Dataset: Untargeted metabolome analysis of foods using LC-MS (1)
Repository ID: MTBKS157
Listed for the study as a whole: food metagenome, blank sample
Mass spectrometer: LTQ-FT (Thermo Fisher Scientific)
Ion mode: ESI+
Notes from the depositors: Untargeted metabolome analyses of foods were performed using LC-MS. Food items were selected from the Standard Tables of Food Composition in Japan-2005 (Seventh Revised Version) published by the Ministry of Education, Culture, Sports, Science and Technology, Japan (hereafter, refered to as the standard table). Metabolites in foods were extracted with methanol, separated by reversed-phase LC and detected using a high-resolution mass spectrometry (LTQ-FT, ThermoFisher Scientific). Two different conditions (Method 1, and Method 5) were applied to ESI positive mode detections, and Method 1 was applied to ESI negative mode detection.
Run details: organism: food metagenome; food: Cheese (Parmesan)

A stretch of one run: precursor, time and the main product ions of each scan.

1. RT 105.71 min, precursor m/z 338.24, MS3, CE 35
321.2141:21
282.1214:13
281.2726:19
280.2363:21
268.1870:30
254.0903:92
239.9521:100
238.0196:14
226.0789:61
212.1967:26
197.9746:17
183.9228:60
170.3842:15
155.7703:31

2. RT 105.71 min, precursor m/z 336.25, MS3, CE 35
330.1367:38
306.1849:100
266.0616:32
258.0519:31
238.0000:50
223.7992:33
209.9156:29

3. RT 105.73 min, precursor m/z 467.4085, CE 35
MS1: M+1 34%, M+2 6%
453.8051:7
452.5211:22
449.4629:9
440.0578:6
425.8050:8
422.8523:28
408.8618:92
267.0596:7
239.0342:93
211.1635:26
183.0470:40
155.0344:100
151.0347:7
136.9889:20

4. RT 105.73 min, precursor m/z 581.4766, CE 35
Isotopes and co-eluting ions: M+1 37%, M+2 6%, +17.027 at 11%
566.6868:11
565.8273:17
561.4151:10
546.1552:11
539.9767:15
507.8854:15
506.8495:29
493.5021:100
479.4174:11
465.4473:60
437.4567:30
409.3232:78
353.2780:14
299.3016:57

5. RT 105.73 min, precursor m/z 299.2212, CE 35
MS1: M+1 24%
281.0424:3
278.3397:3
275.8513:3
258.7698:5
257.9882:4
253.1234:6
155.0285:100
136.9622:12
126.0187:3
98.9792:8
94.8850:8

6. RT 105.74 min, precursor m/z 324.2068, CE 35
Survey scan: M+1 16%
268.1687:100
212.2313:4

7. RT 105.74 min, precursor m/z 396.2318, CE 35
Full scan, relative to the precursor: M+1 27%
386.9926:8
384.3931:3
382.4334:3
380.8768:9
374.2401:4
355.8310:7
338.1794:67
337.1991:8
336.2870:100
237.9917:3
166.1043:3

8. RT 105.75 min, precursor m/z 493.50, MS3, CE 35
265.2867:100
254.3316:67
229.2394:15

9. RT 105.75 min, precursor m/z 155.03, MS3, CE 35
137.2541:100

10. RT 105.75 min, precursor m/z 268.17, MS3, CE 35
252.2590:6
212.0938:100
168.9923:6

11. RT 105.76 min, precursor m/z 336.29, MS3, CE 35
266.1600:57
251.8734:46
169.0179:100

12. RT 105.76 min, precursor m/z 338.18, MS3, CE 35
141.9352:100

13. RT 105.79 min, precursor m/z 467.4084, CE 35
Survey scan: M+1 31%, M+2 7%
452.4828:27
408.8120:77
377.8869:24
238.9521:79
182.9926:100

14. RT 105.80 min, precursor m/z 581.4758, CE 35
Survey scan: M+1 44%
563.5557:35
562.3023:21
519.9150:29
437.3651:100
409.4872:34
381.6729:77
381.0663:7
362.2745:76
355.3759:48
327.1178:11
299.1359:64

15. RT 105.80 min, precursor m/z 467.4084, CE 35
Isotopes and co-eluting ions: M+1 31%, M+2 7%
452.3398:6
409.9065:10
408.9515:100
363.7865:44
240.0849:6
238.9814:7
210.9577:3

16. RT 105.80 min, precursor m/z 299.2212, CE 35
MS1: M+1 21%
240.8104:23
213.1767:43
137.0543:100
97.8564:26

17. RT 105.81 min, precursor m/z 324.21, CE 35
322.0771:3
319.2921:12
303.9016:10
282.2780:8
280.9119:4
268.1570:100
212.1516:8

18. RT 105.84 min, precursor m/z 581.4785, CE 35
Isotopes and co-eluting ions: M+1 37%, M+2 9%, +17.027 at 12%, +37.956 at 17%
552.9917:89
507.8297:64
506.8726:43
493.7172:40
299.3231:100

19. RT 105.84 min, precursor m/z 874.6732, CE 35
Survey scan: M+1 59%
785.2845:91
432.4779:100

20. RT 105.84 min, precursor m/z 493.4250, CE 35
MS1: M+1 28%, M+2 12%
486.4176:71
478.8707:100

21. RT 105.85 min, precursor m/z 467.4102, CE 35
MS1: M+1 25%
437.9225:22
408.8593:100
397.8495:29
363.8649:20
238.8704:41
213.0138:12
137.0513:11

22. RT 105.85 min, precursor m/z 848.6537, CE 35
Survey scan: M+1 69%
848.1483:100

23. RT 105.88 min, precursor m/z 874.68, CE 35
403.9510:37
324.4744:100

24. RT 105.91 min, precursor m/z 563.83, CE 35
508.7763:100

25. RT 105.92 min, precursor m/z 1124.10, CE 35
1060.3185:100
718.9231:10
653.7959:17
650.8123:7
585.0132:14
310.0016:15

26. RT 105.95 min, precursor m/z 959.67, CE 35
932.0781:96
901.5530:53
865.5076:99
404.0649:100

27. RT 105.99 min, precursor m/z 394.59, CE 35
267.2195:100

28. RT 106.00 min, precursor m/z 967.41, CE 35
759.5149:100

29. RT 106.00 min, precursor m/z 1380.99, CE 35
1228.6718:35
846.8114:76
663.5808:100
430.0378:29

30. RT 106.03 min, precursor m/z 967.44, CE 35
788.6274:51
419.7154:100
388.5479:48

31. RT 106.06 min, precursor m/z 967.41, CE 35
757.7105:100
734.2110:33
714.7161:22
343.7615:42

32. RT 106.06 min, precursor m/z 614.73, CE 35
587.5272:100
212.5411:56

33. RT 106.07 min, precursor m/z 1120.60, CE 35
1092.4624:43
308.2977:100

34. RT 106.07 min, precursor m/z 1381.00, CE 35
900.7610:100
413.0842:45

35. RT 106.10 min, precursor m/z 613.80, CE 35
424.5812:100

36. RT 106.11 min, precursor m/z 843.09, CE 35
259.1962:100

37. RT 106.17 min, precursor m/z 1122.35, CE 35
688.5728:91
373.1214:100

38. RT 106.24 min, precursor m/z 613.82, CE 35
536.1968:100
344.9207:43

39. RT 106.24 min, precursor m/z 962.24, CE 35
931.6454:25
579.1634:100

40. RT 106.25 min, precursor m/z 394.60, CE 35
332.1403:100
307.2607:49

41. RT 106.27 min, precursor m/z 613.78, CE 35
599.4530:33
590.4942:100

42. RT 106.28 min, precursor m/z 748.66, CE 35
635.4262:67
462.8401:45
329.1288:100

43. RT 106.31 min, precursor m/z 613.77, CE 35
608.5087:100
603.0779:47

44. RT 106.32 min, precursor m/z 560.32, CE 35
472.6183:100

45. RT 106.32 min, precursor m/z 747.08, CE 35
652.4772:90
466.2796:100

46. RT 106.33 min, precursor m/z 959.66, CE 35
252.6264:100

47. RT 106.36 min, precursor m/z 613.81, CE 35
256.1440:100

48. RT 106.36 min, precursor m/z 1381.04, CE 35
1085.1135:25
938.0430:42
700.9596:80
407.4097:100
391.4402:48

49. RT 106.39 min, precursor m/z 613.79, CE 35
182.8007:100
176.2516:84

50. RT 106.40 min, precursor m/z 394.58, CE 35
160.5185:100

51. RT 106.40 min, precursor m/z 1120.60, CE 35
496.5826:100
476.9785:57

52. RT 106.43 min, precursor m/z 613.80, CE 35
369.6454:100
254.7134:46
241.7638:77

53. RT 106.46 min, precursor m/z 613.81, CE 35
313.6964:100

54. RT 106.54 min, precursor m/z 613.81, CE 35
483.9778:100
284.0998:37

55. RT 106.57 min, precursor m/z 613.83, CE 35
253.3288:100

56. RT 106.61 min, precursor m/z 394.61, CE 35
266.1209:100

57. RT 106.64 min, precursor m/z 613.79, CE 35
329.2089:100
326.4639:78

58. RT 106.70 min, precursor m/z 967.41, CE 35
755.2214:67
505.6838:100

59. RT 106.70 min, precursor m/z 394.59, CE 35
184.1611:100

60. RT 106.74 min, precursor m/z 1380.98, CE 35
1280.8296:100
1256.0481:69
